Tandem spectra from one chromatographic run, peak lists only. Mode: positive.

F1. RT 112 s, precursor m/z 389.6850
strong (>30%): 309.173 230.132 357.194 86.078 129.087
medium (5-30%): 375.210 164.093 194.105 110.054 173.112 143.101 231.159 339.185 155.069 212.118 196.088 356.141 131.069

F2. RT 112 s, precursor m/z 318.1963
strong (>30%): 110.053 173.115 129.086 86.076 159.060 84.025 84.061
medium (5-30%): 141.049 143.104 167.079 115.073 101.051 175.106 128.090 113.051 116.052 112.070 201.064

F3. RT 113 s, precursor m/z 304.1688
strong (>30%): 245.118 217.122
medium (5-30%): 304.168 98.041 86.077 120.064 246.123 175.075 91.034 84.059 200.093 159.098 287.141 172.097
weak (<5%): 244.131 288.146 132.082 203.065

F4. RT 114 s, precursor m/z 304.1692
strong (>30%): 245.118 217.122
medium (5-30%): 304.169 86.077 200.095 246.120 120.063 244.136 175.073 132.086 98.041 172.101
weak (<5%): 91.036 287.143 129.084 130.051 218.128 216.141

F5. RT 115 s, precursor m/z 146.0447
strong (>30%): 91.035 118.048 144.064 115.037 117.041 143.058
medium (5-30%): 116.042 90.026 92.039 146.042 128.033
weak (<5%): 103.038 127.038 89.021 142.051 134.040 84.064 144.035

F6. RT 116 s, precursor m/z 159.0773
strong (>30%): 130.048 132.064 117.039 115.037 142.048 159.077
medium (5-30%): 133.067 118.041 143.060 78.978 81.028 141.040 109.057 140.037 100.923 157.066 112.058 110.959

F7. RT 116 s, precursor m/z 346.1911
strong (>30%): 201.113 102.035 183.098 129.089 86.077 84.025
medium (5-30%): 138.076 157.084 116.051 146.044 155.067 132.083 173.115 156.087 101.054 199.098 127.069 98.041

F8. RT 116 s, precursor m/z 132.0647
strong (>30%): 117.039 130.048 115.035 132.064
medium (5-30%): 103.035 77.019 118.043 106.052 105.053 89.019 93.993 104.025 95.032 85.045
weak (<5%): 96.988 104.045 90.025 89.920

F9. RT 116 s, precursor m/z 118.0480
strong (>30%): 91.034 118.046
medium (5-30%): 90.027 89.019 92.037 105.027
weak (<5%): 116.039 76.008 103.035 78.963 77.017

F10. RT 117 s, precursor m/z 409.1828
strong (>30%): 188.058
medium (5-30%): 146.045 189.060 205.086
weak (<5%): 84.061 144.065 86.076 170.087 245.101 170.045 145.066 132.062 229.107 147.043 139.070 159.078 115.069 268.128

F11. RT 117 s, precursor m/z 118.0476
strong (>30%): 91.035 89.019 118.047
medium (5-30%): 90.026 92.039 115.037 78.013 77.018
weak (<5%): 88.990 88.971 98.936 116.032 93.036 96.978 94.020

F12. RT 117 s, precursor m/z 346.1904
strong (>30%): 183.099 201.112 102.035 84.024 157.083 173.117 86.077
medium (5-30%): 156.084 129.084 166.070 84.061 188.054 189.074 171.065 229.106 116.053 146.044 87.034

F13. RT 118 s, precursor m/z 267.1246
strong (>30%): 120.064
medium (5-30%): 166.074 146.045 91.036 183.139 84.059 188.062 110.052 211.130
weak (<5%): 121.068 102.036 103.035 167.069 158.080 129.084 132.064 136.047 219.104

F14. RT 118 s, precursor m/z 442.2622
strong (>30%): 230.102 86.076
medium (5-30%): 185.152 129.086 213.078 171.062 231.102 133.044 143.102 166.074 127.069 329.184 112.069 84.060 183.136 329.136 259.065 288.198

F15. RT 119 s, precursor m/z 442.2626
strong (>30%): 230.103
medium (5-30%): 86.076 213.079 129.086 133.046 185.149 84.060 231.108 110.054 167.069 116.054 155.065 245.120 130.088 186.149
weak (<5%): 166.073 327.196 295.047

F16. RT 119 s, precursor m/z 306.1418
strong (>30%): 245.119 217.122 129.087
medium (5-30%): 98.042 200.094 172.099 120.065 246.118 91.034 304.166 84.060 115.071 133.015 150.046 287.145 112.071 201.097 132.063

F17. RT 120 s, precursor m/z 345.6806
strong (>30%): 201.112 183.099 86.076 157.083 155.069
medium (5-30%): 129.086 205.089 127.070 84.060 118.068 173.116 101.053 116.054 262.129 110.052 138.076 84.025 156.086

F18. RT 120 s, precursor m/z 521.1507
strong (>30%): 146.012 217.053
medium (5-30%): 148.050 84.025 245.048 130.033 129.085 188.059 246.049 230.134 84.060 147.012 259.084 143.102 155.067 185.079 204.082 173.077

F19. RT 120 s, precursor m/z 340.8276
strong (>30%): 155.067 127.069 120.064
medium (5-30%): 188.058 84.061 86.040 110.052 115.069 147.096 266.112 129.088 102.037 208.074 237.125 157.094 211.093 130.034 143.063

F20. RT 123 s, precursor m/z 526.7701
strong (>30%): 203.090 411.720 341.210
medium (5-30%): 501.228 86.078 251.135 361.191 110.054 380.199 327.169 189.067 525.203 120.062 130.037 231.087 460.252 424.703 186.113

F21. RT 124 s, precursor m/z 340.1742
strong (>30%): 120.063 86.041 110.054 147.058 305.126 244.116 86.078 323.140
medium (5-30%): 171.060 266.114 306.112 260.125 177.090 248.104 288.096 227.095 249.086 130.032

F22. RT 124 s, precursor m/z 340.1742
strong (>30%): 110.054 120.064 266.115 323.137 86.041 288.101 188.056 249.087 171.064 244.115 305.130 86.077
medium (5-30%): 115.068 84.025 155.075 147.064 159.059 227.094

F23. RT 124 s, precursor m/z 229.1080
strong (>30%): 116.053 86.076 84.025
medium (5-30%): 113.093 117.056 84.061 110.054 183.098 156.062 84.938 168.064 227.139
weak (<5%): 101.091 155.101 115.923 118.924 86.026 96.060

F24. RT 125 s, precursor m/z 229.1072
strong (>30%): 116.053 86.076 84.025
medium (5-30%): 183.101 84.061 110.058
weak (<5%): 87.081 118.066 113.093 141.082 113.946 83.039 117.059 145.916 153.057 180.928 85.065 126.070

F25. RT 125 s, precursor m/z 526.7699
strong (>30%): 203.091 223.143 110.053
medium (5-30%): 341.213 379.206 525.241 526.771 302.166 501.247 129.087 204.097 239.138 167.110 244.161 385.683 376.689 328.159 361.199

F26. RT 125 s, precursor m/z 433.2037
strong (>30%): 188.059
medium (5-30%): 189.061 146.043 159.080 147.048 205.084 110.054 199.097 101.053 212.092 157.082
weak (<5%): 118.048 197.083 300.121 340.169 127.065 86.040 244.123

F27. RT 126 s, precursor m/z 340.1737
strong (>30%): 110.054 266.117 155.078 323.138 147.061 305.127 288.102 120.062 227.091 130.033 86.042
medium (5-30%): 244.120 86.076 248.104 186.075 101.052 249.091 84.025

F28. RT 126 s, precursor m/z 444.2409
strong (>30%): 230.102 244.118 86.076 213.076 147.062
medium (5-30%): 173.113 231.102 130.033 227.092 185.152 133.046 329.178 120.062 143.066 101.054
weak (<5%): 404.716 193.048 116.049

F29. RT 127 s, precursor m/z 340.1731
strong (>30%): 110.054 323.139 266.114 155.079 305.127 120.064
medium (5-30%): 288.102 244.122 147.061 249.088 86.076 227.091 248.104 175.104 130.034 221.093 186.072 267.117

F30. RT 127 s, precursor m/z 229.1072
strong (>30%): 116.054 86.076 84.025
medium (5-30%): 183.100 110.053 118.068 117.057 122.055
weak (<5%): 84.063 137.101 121.048 113.091 138.075 85.028 189.076 132.039 145.010 185.010

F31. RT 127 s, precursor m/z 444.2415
strong (>30%): 244.119 230.104 147.061
medium (5-30%): 130.034 173.115 86.077 185.152 133.044 227.091 213.078 245.125 148.064 231.104 166.072 87.036 352.115
weak (<5%): 246.128 185.081

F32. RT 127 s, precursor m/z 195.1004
strong (>30%): 98.041 195.100 135.029
medium (5-30%): 84.060 100.059 154.057 107.032 136.028 106.049 83.056 124.094 118.045 134.924 159.998 153.086 177.049 91.035 83.920

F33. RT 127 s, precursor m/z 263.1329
strong (>30%): 86.077 84.060
medium (5-30%): 244.154 84.024 167.067 129.085 195.060 110.053 147.099 157.093 130.071 227.142 122.045 179.046 196.068 199.041 190.055 234.024

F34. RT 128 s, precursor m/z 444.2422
strong (>30%): 244.119 147.062 230.103 173.115 86.077
medium (5-30%): 227.091 245.124 231.109 130.034 213.078 133.046 148.064 87.037 201.112 185.149
weak (<5%): 226.107 228.101 155.067

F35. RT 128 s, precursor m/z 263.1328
strong (>30%): 86.077
medium (5-30%): 120.063 244.154 195.065 84.024 150.043 129.087 167.069 84.063 168.068 115.069 110.054
weak (<5%): 103.036 139.993 87.079 95.043 147.100 104.035

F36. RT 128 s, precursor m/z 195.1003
strong (>30%): 98.040 195.100 135.029
medium (5-30%): 107.030 84.061 136.030 120.062 99.043 136.948 100.060 106.978 180.980
weak (<5%): 176.009 147.036 133.055 141.122 132.929 141.048

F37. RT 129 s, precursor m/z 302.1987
strong (>30%): 86.077
medium (5-30%): 113.055 110.053 213.079 84.023 209.081 143.067 147.058 87.083 169.119 245.128 84.061 130.086 183.100 265.020 219.085 145.081 185.120

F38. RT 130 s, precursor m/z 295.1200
strong (>30%): 120.064 166.072
medium (5-30%): 84.024 84.060 146.010 231.109 110.053 102.035 182.112 186.078 107.033 167.077 140.095 85.031 218.999 252.091 236.115 238.089

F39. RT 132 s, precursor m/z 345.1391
strong (>30%): 136.059 129.085 284.129
medium (5-30%): 86.077 155.070 205.089 110.056 130.049 119.031 116.052 343.179 157.082 84.025 262.131 101.052 137.060 253.085 185.043

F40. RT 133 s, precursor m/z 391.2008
strong (>30%): 230.127 307.160 164.092 86.076 150.076 355.177 309.170 110.053
medium (5-30%): 189.075 86.039 339.186 231.130 196.117 212.117 263.166 182.104 96.026 213.123

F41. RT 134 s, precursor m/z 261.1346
strong (>30%): 86.077 84.024
medium (5-30%): 84.061 244.153 129.085 120.064 170.047 130.071 104.033 110.054 198.099 117.052 132.064 144.064 133.016 95.040 146.067 167.066

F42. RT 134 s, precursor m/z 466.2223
strong (>30%): 466.225
medium (5-30%): 120.064 244.116 171.063 242.100 245.101 86.040 421.213 230.127 255.123 203.091 86.077 339.165 185.077 195.076 129.085 174.086 291.147

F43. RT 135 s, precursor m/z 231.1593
strong (>30%): 116.053 86.077 84.024
medium (5-30%): 84.061 117.057 132.086
weak (<5%): 138.075 87.078 110.056 183.101 95.043 85.026 103.036 89.002 184.103 158.003 124.039 192.065

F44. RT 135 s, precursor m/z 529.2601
strong (>30%): 187.095 244.119 203.090 129.087 110.053 226.107 86.041 331.156 187.056 84.061 223.142 173.112 172.097 155.066
medium (5-30%): 171.062 213.074 284.155 159.060

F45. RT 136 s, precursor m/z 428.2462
strong (>30%): 244.119 147.061
medium (5-30%): 86.077 130.034 157.119 227.093 129.087 110.053 245.121
weak (<5%): 84.061 115.069 120.064 84.024 114.050 112.070 131.040 148.066 127.070

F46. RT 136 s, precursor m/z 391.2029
strong (>30%): 230.128
medium (5-30%): 307.158 355.182 309.174 212.115 84.061 189.074 110.055 129.086 164.092 86.077 116.054 86.040 194.107 231.132 120.062 357.194 373.191

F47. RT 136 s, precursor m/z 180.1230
strong (>30%): 84.061
medium (5-30%): 86.076 85.064 129.089 97.949 89.948 119.033 153.042 150.014
weak (<5%): 159.955 130.070 131.075 80.028 161.037 114.021 122.074 124.041 100.911

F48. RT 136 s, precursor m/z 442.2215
strong (>30%): 244.119 147.061
medium (5-30%): 173.116 227.092 416.220 86.077 86.040 129.086 245.123 84.060 130.033
weak (<5%): 399.196 110.053 171.063 175.107 169.120 303.171 84.024

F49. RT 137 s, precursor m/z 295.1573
strong (>30%): 86.076 84.061 120.063 110.053
medium (5-30%): 136.058 129.086 165.043 84.026 112.071 140.066 153.084 203.118 119.034 91.035 130.071 272.135 147.099 212.087

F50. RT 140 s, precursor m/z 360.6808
strong (>30%): 129.086 110.054 116.053 86.077 84.062
medium (5-30%): 235.109 289.151 176.105 120.064 156.063 251.141 84.024 166.048 253.120 136.060 226.109 337.147 223.145

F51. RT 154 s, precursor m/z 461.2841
strong (>30%): 110.054 223.144 251.141 178.120
medium (5-30%): 229.144 86.077 224.147 157.084 183.136 120.063 129.086 252.143 84.061 221.116 138.050 211.136 136.062 206.120

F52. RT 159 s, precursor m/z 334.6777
strong (>30%): 201.111 212.091 86.076 229.144
medium (5-30%): 156.087 167.067 184.095 141.086 309.139 195.066 143.102 183.136 120.064 202.115 166.072 230.150 239.127 183.097

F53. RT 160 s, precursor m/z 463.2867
strong (>30%): 226.108 86.077 229.144 129.086 339.194 118.069
medium (5-30%): 102.036 453.279 84.061 231.159 157.085 205.089 198.114 251.140 120.064 263.128 197.115 340.202

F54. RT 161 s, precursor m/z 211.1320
strong (>30%): 154.059 86.077 211.132 98.041 138.113 114.074 183.136
medium (5-30%): 155.140 155.062 127.072 120.064 194.106 166.110 126.063 137.056 84.940 99.051 113.055

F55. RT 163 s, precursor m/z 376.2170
strong (>30%): 229.143 120.063 86.077
medium (5-30%): 183.134 217.122 188.058 110.053 263.132 223.139 121.067 104.034 245.114 169.119 230.147 166.072 251.141
weak (<5%): 159.076 84.026

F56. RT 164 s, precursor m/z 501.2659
strong (>30%): 215.127 229.145 136.059 169.120 230.102 272.151 292.120
medium (5-30%): 155.066 127.070 197.116 86.076 421.168 181.083 249.150 310.202 216.130 226.106 468.243

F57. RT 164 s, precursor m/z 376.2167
strong (>30%): 229.143 120.064
medium (5-30%): 86.076 183.136 230.146 217.123 166.072 185.153 245.121 103.037
weak (<5%): 251.134 172.102 263.133 110.054 184.136 104.036 167.065 169.118

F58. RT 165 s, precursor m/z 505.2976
strong (>30%): 229.143 136.060
medium (5-30%): 86.077 249.149 230.147 230.102 226.108 183.136 137.062 169.119 468.243 339.195 213.077
weak (<5%): 198.115 197.118 132.084 101.053 215.128

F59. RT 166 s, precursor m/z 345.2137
strong (>30%): 251.140 110.054 223.144 229.144
medium (5-30%): 178.120 86.077 116.053 183.136 166.048 252.142 211.132 234.113 224.149 261.123 330.187 230.146 279.135 206.117

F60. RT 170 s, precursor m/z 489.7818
strong (>30%): 229.144 340.156 326.201 173.115 453.241 226.108
medium (5-30%): 86.076 341.158 327.206 230.146 437.206 454.243 425.249 120.064 227.113 229.088 243.096 263.132

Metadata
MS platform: maXis
Extract: methanol
Medium: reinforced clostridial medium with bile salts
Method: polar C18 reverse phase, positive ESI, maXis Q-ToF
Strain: Propionibacterium acnes HL030PA1
Run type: medium control
Time: 72 h anaerobic incubation
Project: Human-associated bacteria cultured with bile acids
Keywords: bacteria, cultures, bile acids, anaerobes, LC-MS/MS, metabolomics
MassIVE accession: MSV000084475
